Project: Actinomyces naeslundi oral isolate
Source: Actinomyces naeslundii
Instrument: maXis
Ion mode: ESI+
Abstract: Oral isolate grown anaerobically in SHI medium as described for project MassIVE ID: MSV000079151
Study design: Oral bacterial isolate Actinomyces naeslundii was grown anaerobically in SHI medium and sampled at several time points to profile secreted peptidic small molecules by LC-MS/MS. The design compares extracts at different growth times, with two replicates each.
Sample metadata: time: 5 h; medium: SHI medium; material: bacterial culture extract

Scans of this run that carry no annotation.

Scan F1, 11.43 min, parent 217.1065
105.071 11
143.087 11
154.074 10
155.083 7
156.092 12
164.925 12
165.063 8
176.966 7
184.122 9
202.011 7
203.039 5
203.107 7
205.112 13
217.104 100

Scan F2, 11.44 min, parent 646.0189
90.984 6
195.004 5
221.941 5
262.922 5
270.079 4
305.905 6
309.130 5
337.102 5
342.956 4
375.118 5
377.937 6
378.320 6
406.913 5
434.873 4
444.887 5
586.144 5
590.121 4
613.826 6
625.304 6
641.144 4
644.011 100
646.024 4

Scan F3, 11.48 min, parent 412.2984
116.052 12
133.904 13
135.003 15
163.027 14
244.965 13
276.895 16
281.905 14
311.174 12
326.938 12
327.107 16
332.932 17
333.081 11
342.967 12
371.673 14
372.325 13
376.318 100
377.319 22
393.781 12
400.308 12
408.183 13
410.379 12
412.293 42

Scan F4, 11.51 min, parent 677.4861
272.245 10
338.925 12
374.298 11
376.318 12
378.332 10
382.738 10
418.822 15
421.792 10
447.666 17
493.917 9
506.777 10
545.570 10
565.708 10
593.122 9
614.744 14
632.831 10
633.993 12
643.909 17
656.020 10
672.902 12
673.429 12
677.477 100

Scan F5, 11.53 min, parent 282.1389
182.088 8
185.008 9
194.080 8
196.101 9
202.102 10
207.091 14
208.100 19
209.105 14
214.099 32
215.105 42
221.112 9
222.116 23
226.102 12
228.115 13
230.278 9
231.119 8
241.123 35
242.127 17
243.120 44
250.125 8
252.124 100
264.127 38

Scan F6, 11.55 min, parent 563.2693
135.001 2
159.022 2
184.089 3
222.196 3
289.131 2
297.238 2
343.963 3
348.302 2
429.182 2
430.217 2
431.215 2
445.241 3
446.242 2
486.001 3
489.232 3
490.236 8
493.254 2
503.244 4
504.247 16
505.254 5
518.452 2
563.264 100

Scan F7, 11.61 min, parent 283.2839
181.083 10
201.090 13
207.092 26
208.099 15
209.105 23
213.095 10
214.097 15
215.104 26
221.108 9
222.113 25
223.119 18
226.095 9
229.122 9
241.124 23
242.132 20
242.160 8
243.122 29
250.127 7
252.124 100
253.130 12
259.135 14
264.126 21

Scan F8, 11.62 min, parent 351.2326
137.027 10
144.076 14
146.032 8
184.070 11
197.128 14
202.170 9
251.102 8
265.961 12
281.908 13
283.119 10
283.240 10
284.890 10
285.105 8
309.218 26
310.220 10
312.252 11
317.192 10
327.158 10
327.226 14
334.153 10
349.181 8
351.228 100

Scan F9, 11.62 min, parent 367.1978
105.002 13
110.978 14
119.010 14
147.044 14
181.053 12
202.960 15
215.058 13
245.080 13
249.076 14
251.960 16
252.988 12
267.095 13
275.192 18
309.217 17
317.201 13
319.888 12
325.208 12
327.228 29
329.244 13
364.799 13
365.134 32
367.192 100

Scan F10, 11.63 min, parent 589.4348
204.887 71
240.028 58
264.266 59
304.248 57
311.184 59
317.185 62
330.257 58
367.199 67
368.877 59
374.375 79
414.832 78
425.779 68
426.311 67
426.810 100
472.802 57
485.869 63
489.174 55
502.071 64
529.087 58
542.284 66
558.828 59
571.255 64

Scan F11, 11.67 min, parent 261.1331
113.036 13
121.066 9
130.998 10
141.885 8
174.920 8
179.000 5
181.048 8
203.138 8
220.115 9
221.111 12
221.985 6
223.194 11
223.217 7
238.040 5
257.790 5
259.094 13
259.163 9
259.204 33
261.131 100

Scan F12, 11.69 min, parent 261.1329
97.099 7
111.037 6
201.101 5
201.935 6
204.141 6
217.105 3
225.035 7
233.904 8
236.045 4
259.083 6
259.203 28
259.291 6
261.130 100

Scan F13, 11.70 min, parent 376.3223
184.073 7
188.919 9
220.931 8
228.214 5
233.913 10
258.871 10
267.130 11
268.808 11
279.877 10
288.911 8
293.943 7
311.233 5
311.827 7
314.832 5
335.876 7
337.194 11
358.941 8
374.297 7
376.317 100

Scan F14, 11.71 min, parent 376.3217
163.034 9
174.889 8
262.886 5
263.060 9
294.117 6
298.223 12
313.195 9
313.227 7
315.227 8
324.137 6
328.945 6
334.702 13
336.886 8
338.906 8
360.860 10
371.834 8
374.286 5
376.317 100

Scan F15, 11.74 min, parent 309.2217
136.927 48
139.964 100
140.096 64
181.158 66
197.970 100
202.852 85
224.853 94
230.100 60
272.074 75
277.996 94
287.229 48
295.135 78
297.152 96

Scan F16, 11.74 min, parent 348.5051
154.942 6
159.112 7
187.110 8
238.000 5
247.933 8
255.915 9
273.057 8
275.004 8
280.943 7
287.236 7
303.176 5
303.228 5
309.172 9
309.218 100
309.323 8
310.221 24
312.689 5
327.230 59
328.224 6
330.239 8
346.162 7
346.337 7

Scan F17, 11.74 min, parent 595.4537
204.941 9
226.950 11
287.931 13
307.150 10
309.217 100
310.225 18
327.232 37
328.232 13
345.197 9
355.342 12
393.836 11
426.810 13
440.323 10
459.099 9
459.914 9
461.832 11
504.835 10
513.800 11
525.317 11
529.023 10
529.220 9
595.461 10

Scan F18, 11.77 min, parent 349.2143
95.084 9
175.909 10
233.062 5
277.107 8
280.890 8
283.075 8
288.242 6
294.937 5
307.188 8
307.251 6
309.218 45
310.229 8
311.233 6
325.867 6
327.224 21
335.293 6
341.244 7
344.938 5
347.159 4
349.210 100

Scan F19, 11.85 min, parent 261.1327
115.038 7
123.116 11
133.102 11
151.112 9
174.954 9
177.162 15
200.912 10
201.005 7
201.884 11
203.175 9
217.146 11
228.135 11
229.912 8
231.091 12
236.915 7
240.188 8
241.201 10
246.237 8
255.040 11
258.126 8
259.214 10
261.129 100

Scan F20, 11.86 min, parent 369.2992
107.967 11
123.078 11
127.145 13
135.114 11
153.050 11
232.096 10
309.221 25
319.194 15
325.212 14
327.224 38
327.276 10
327.878 10
328.230 14
329.234 12
330.246 15
337.202 13
341.013 14
341.053 16
341.204 13
345.259 12
347.426 12
369.298 100

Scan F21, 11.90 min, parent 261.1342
175.152 9
180.959 5
189.165 9
203.141 8
203.894 5
212.946 6
219.045 6
232.115 8
245.220 4
246.909 7
261.131 100

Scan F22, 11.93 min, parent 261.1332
99.949 7
107.084 7
153.050 8
162.971 5
179.960 8
184.081 9
187.139 4
192.934 4
203.136 8
203.181 7
204.147 9
230.994 7
251.105 10
259.121 5
259.206 5
261.130 100

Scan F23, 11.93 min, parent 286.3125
119.084 11
121.101 11
135.080 100
136.085 9
137.129 12
153.137 11
158.104 12
159.984 9
161.094 9
164.149 11
166.134 12
170.012 9
189.124 10
198.132 9
199.929 10
223.911 12
224.095 13
226.114 14
231.169 9
247.128 10
247.222 12
286.313 30

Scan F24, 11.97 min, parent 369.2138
110.974 14
135.003 14
149.013 15
211.066 16
220.074 14
221.082 16
227.100 15
229.912 13
233.086 14
237.077 13
251.089 15
261.179 14
266.930 14
309.216 65
310.221 40
311.718 15
312.231 14
327.229 21
337.998 14
349.001 31
349.265 14
369.210 100

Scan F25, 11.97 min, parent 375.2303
114.963 10
182.917 12
255.085 11
266.955 7
276.197 7
288.932 10
311.957 5
326.874 8
332.260 9
334.150 8
353.716 9
363.158 5
375.227 100

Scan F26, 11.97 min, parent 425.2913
162.951 4
202.869 4
238.065 3
246.041 3
268.062 4
273.215 3
307.118 4
307.212 5
313.199 3
332.217 3
352.299 3
354.192 4
356.837 2
367.285 4
369.213 3
370.220 3
381.214 5
409.221 3
422.304 4
423.279 4
423.787 4
425.288 100

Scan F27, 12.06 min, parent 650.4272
281.824 5
284.289 5
288.915 5
297.966 5
311.244 6
313.181 5
343.247 5
350.024 6
361.257 5
381.272 5
400.934 7
418.887 6
425.836 7
510.934 7
516.867 6
604.895 6
637.712 5
640.434 5
647.418 5
647.646 5
648.451 5
650.420 100

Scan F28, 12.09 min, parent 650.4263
262.854 4
264.269 4
296.864 5
296.912 4
338.994 4
365.137 4
382.820 4
396.903 4
417.064 4
439.905 4
439.968 5
514.802 3
569.786 5
578.436 5
584.863 4
597.930 6
606.335 6
617.757 4
634.399 5
648.431 4
648.467 4
650.420 100

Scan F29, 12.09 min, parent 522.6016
153.018 11
173.080 12
226.956 14
261.221 13
265.873 9
270.310 18
316.859 12
330.934 12
341.233 8
367.445 12
377.029 9
402.801 9
408.790 9
428.370 9
429.326 10
435.795 10
453.165 8
467.546 14
479.730 9
516.252 9
519.377 9
522.596 100

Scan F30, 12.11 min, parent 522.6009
217.105 6
237.065 11
250.909 10
267.088 8
270.315 12
271.320 12
328.877 10
372.925 6
375.847 7
382.341 7
424.892 8
428.374 9
429.392 9
431.829 11
433.257 7
433.924 11
463.934 10
475.967 8
479.355 8
519.309 8
519.944 7
522.596 100

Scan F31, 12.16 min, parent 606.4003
184.884 5
200.955 5
221.132 6
225.113 5
226.953 6
243.140 6
274.905 5
316.218 6
319.151 5
324.948 5
329.177 5
365.217 5
457.876 8
463.309 5
467.413 5
558.814 6
584.531 6
587.581 7
595.393 6
603.443 6
604.419 9
606.392 100

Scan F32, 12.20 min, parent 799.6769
135.001 13
166.969 10
184.073 100
265.957 11
337.227 10
339.284 10
426.087 12
434.351 11
449.183 12
449.246 10
453.296 12
570.490 11
579.883 10
615.543 10
648.750 10
668.732 10
677.981 10
687.628 15
689.790 17
690.857 15
797.508 10
799.670 38

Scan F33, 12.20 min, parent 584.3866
192.920 4
232.858 3
255.126 5
280.890 4
289.836 4
296.902 4
301.135 5
345.204 4
351.223 5
374.232 6
410.817 4
463.805 5
471.181 3
513.430 4
557.793 4
558.033 4
570.499 4
572.026 5
578.049 5
582.400 4
582.863 4
584.378 100

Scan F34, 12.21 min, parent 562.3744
183.083 6
217.921 7
252.184 5
264.269 7
270.089 6
334.892 6
376.241 6
414.795 5
417.312 5
445.874 7
450.276 8
475.203 6
476.822 6
477.292 6
482.952 5
492.953 5
503.284 5
517.297 5
517.347 6
517.868 6
560.343 5
562.369 100

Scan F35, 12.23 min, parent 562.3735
144.081 4
166.088 5
257.190 3
264.250 3
283.266 3
289.907 3
315.002 4
319.816 3
403.336 3
456.875 3
468.209 3
479.019 3
493.935 5
515.904 3
518.321 4
532.352 3
551.859 3
559.411 7
559.854 6
560.390 3
560.399 6
562.370 100

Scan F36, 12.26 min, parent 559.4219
90.978 7
134.998 18
184.888 8
220.934 6
236.930 8
243.941 6
270.978 7
292.301 7
336.946 6
367.945 6
369.324 5
374.887 7
392.830 10
413.038 9
415.229 7
444.719 7
489.200 6
491.315 7
496.144 11
518.307 7
556.403 7
559.418 100

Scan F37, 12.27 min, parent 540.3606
135.001 3
150.132 5
176.064 4
213.042 5
252.873 5
257.132 4
327.835 4
341.207 3
384.114 4
398.892 3
405.926 4
409.092 4
417.829 4
437.975 3
439.835 4
473.088 6
500.173 4
528.300 3
537.368 4
537.857 4
538.185 4
540.354 100

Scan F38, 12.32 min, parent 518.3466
143.018 4
177.091 4
198.945 5
235.141 3
260.241 3
288.854 4
304.908 3
386.783 5
409.237 3
430.911 4
450.652 4
464.826 4
474.266 4
475.316 4
479.290 4
480.153 3
488.923 4
515.333 4
515.386 8
516.398 4
516.596 4
518.341 100

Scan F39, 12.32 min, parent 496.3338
134.105 33
156.057 28
166.049 26
184.078 29
184.884 30
226.947 44
260.996 28
283.216 30
323.103 40
329.245 36
352.344 29
359.040 30
415.307 30
429.289 48
437.122 26
449.259 28
462.337 33
476.797 33
485.339 28
493.333 50
494.267 33
494.561 100

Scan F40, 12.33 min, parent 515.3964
143.013 82
146.018 57
173.077 83
215.904 92
217.959 62
228.960 45
230.903 75
233.913 69
242.842 100
245.289 51
277.160 89
304.112 57
405.281 51
431.853 72
446.816 77
448.251 57
451.815 54
463.099 65
471.198 43
474.310 46
477.257 75
513.407 57

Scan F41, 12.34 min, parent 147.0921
91.069 14
98.961 14
103.955 25
105.950 16
119.058 14
120.083 35
122.096 14
122.972 18
123.962 21
126.968 8
128.945 6
130.068 14
131.964 20
133.960 27
134.097 38
135.104 100
136.106 15
147.089 37

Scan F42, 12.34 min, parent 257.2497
103.076 23
109.099 11
117.088 9
123.111 10
131.105 8
139.110 9
144.136 10
145.122 10
157.120 8
163.136 10
169.162 11
177.165 9
180.133 12
187.165 9
201.184 11
211.121 8
213.191 8
215.194 8
237.219 9
239.227 9
247.235 9
257.248 100

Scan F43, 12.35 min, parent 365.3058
195.068 3
226.953 3
245.202 3
286.323 4
302.850 2
313.210 4
324.256 3
324.869 2
325.217 3
327.219 3
331.227 2
363.235 4
363.284 4
365.302 100

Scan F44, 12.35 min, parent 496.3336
142.932 4
218.094 6
225.976 5
232.118 6
287.162 4
311.160 5
346.211 7
350.986 5
353.825 5
409.157 4
425.303 5
427.991 5
431.287 4
436.294 5
439.288 4
452.318 4
475.320 5
493.824 6
494.258 4
494.555 8
494.696 5
496.331 100

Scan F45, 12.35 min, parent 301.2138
97.060 10
109.066 12
117.086 11
124.120 12
167.141 14
169.188 11
174.891 12
183.170 7
196.145 11
238.941 10
240.242 12
241.028 15
245.108 11
258.250 44
259.253 13
272.127 13
273.110 9
276.253 12
285.209 7
299.152 10
299.221 8
301.211 100

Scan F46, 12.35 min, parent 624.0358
186.963 3
245.940 2
274.933 2
309.949 3
311.954 2
331.953 3
351.958 3
393.967 6
413.978 3
415.979 2
455.991 6
475.994 6
477.988 7
540.007 12
541.000 3
558.015 5
622.030 100
624.036 4

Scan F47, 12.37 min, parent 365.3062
122.979 2
125.002 2
144.983 2
149.018 2
200.862 2
205.103 3
222.122 1
226.953 2
243.088 1
278.892 1
284.289 1
305.241 1
305.993 2
309.217 2
310.157 2
313.192 1
314.211 1
325.214 2
327.241 1
363.208 2
363.258 2
365.303 100

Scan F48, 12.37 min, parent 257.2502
98.068 12
103.077 13
117.089 12
141.063 10
145.120 11
149.134 7
151.144 9
156.891 12
163.148 10
172.175 10
173.159 14
174.905 9
181.158 11
187.085 12
187.121 10
187.168 20
191.170 9
201.190 10
215.200 9
237.221 10
255.152 8
257.246 100

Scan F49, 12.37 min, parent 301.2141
158.110 8
163.147 10
225.881 8
235.154 7
239.233 10
240.238 9
253.089 14
257.248 10
258.249 10
259.256 17
276.259 17
281.247 7
285.902 10
299.151 9
299.187 11
301.211 100

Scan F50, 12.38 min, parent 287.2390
97.060 4
122.107 5
123.081 5
129.077 4
133.061 4
133.101 4
135.114 5
137.104 4
143.090 8
144.091 4
145.098 4
149.092 5
157.103 6
159.119 4
161.128 4
171.117 4
175.150 10
187.144 7
199.145 4
217.157 4
270.233 4
287.237 100

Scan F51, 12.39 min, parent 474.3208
135.010 7
150.088 7
157.100 7
189.007 5
199.128 7
200.958 7
202.900 6
219.169 6
309.230 7
317.004 7
322.989 5
332.707 6
343.126 6
351.206 8
355.009 8
393.181 6
401.349 7
434.165 6
470.124 6
471.289 7
471.332 12
474.315 100

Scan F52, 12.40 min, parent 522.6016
175.956 5
195.060 5
260.948 5
282.949 5
301.211 6
380.787 5
381.272 3
387.198 5
423.892 4
438.146 4
460.140 4
480.327 5
488.311 6
491.510 4
496.344 5
504.353 5
506.344 3
515.069 4
518.149 4
520.131 4
520.716 5
522.598 100

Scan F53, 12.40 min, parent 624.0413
186.963 4
247.936 3
267.939 2
269.935 3
290.922 2
331.953 4
373.963 2
393.974 3
413.976 7
415.972 3
455.985 4
475.996 5
477.992 4
540.007 11
541.007 2
558.021 5
622.030 100
622.122 3
624.033 2

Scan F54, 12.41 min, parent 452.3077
134.998 8
173.127 7
174.016 8
184.890 6
186.131 11
215.183 6
233.153 6
318.910 6
358.301 5
375.188 5
377.099 5
378.762 6
407.239 8
407.339 6
410.261 5
416.212 5
435.314 11
444.325 8
445.652 7
450.281 7
450.380 6
452.305 100

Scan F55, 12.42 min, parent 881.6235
107.962 9
200.953 12
218.865 12
239.030 11
336.858 12
382.389 12
385.082 12
411.192 14
465.127 9
469.925 10
540.890 10
547.101 11
598.403 12
667.406 9
692.323 10
731.869 12
742.991 10
750.599 13
816.749 10
817.483 11
878.357 11
881.614 100

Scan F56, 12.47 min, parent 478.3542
184.884 4
226.087 9
263.846 5
272.945 6
317.011 7
410.849 7
414.893 6
415.039 6
417.032 7
435.276 7
435.343 8
439.301 5
463.296 5
475.319 8
476.327 8
476.384 5
478.348 100

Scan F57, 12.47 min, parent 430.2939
155.002 9
162.025 10
212.958 14
226.952 13
227.949 6
235.132 6
238.203 7
242.857 5
247.041 8
264.269 8
288.928 6
326.136 7
345.903 6
365.141 9
365.308 10
371.239 8
384.204 7
386.200 5
412.315 5
413.439 8
423.122 5
430.290 100

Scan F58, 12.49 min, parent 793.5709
146.981 10
174.952 10
183.100 11
184.074 21
189.116 9
267.261 11
278.919 12
317.908 12
337.947 10
341.307 9
346.796 9
398.833 13
417.329 10
576.925 10
644.596 10
660.569 9
664.955 9
677.862 10
699.031 10
743.305 12
790.636 10
793.562 100

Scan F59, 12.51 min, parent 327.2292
107.990 8
111.073 8
139.113 7
140.110 5
149.132 8
153.127 8
154.128 8
184.187 11
242.845 8
251.907 9
261.028 8
261.890 7
266.251 6
271.251 5
282.119 7
284.292 6
285.279 9
289.257 6
299.269 8
309.225 7
325.206 7
327.227 100

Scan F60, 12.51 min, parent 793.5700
109.097 5
154.049 5
184.072 14
184.887 5
185.075 8
226.947 4
250.891 4
271.241 4
302.985 5
328.221 4
335.191 4
374.240 4
388.880 4
557.131 5
567.172 4
605.552 4
606.556 3
736.544 4
759.634 4
789.629 5
790.641 5
793.564 100

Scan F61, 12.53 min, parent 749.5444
95.086 9
109.100 11
135.002 12
174.124 11
181.027 9
184.070 24
197.970 8
226.955 9
232.060 9
267.186 10
274.832 9
306.271 8
352.942 9
356.296 8
445.275 10
463.210 8
539.789 8
563.543 9
605.560 9
745.597 8
746.586 9
749.540 100

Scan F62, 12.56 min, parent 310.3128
95.084 7
102.090 6
107.087 8
109.097 6
121.097 6
135.118 6
150.134 7
153.129 6
165.163 6
167.141 6
169.159 9
170.147 6
184.169 11
212.210 7
221.233 6
237.221 7
251.241 6
254.247 6
275.276 27
293.286 41
294.289 10
310.312 100

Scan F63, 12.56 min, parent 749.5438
106.969 10
184.073 31
199.178 10
200.952 9
226.953 10
243.938 10
287.246 9
310.932 10
346.904 15
348.864 9
397.276 11
406.966 9
441.305 17
443.298 9
445.278 12
537.775 10
605.547 15
606.529 9
713.396 13
745.617 11
747.620 10
749.536 100
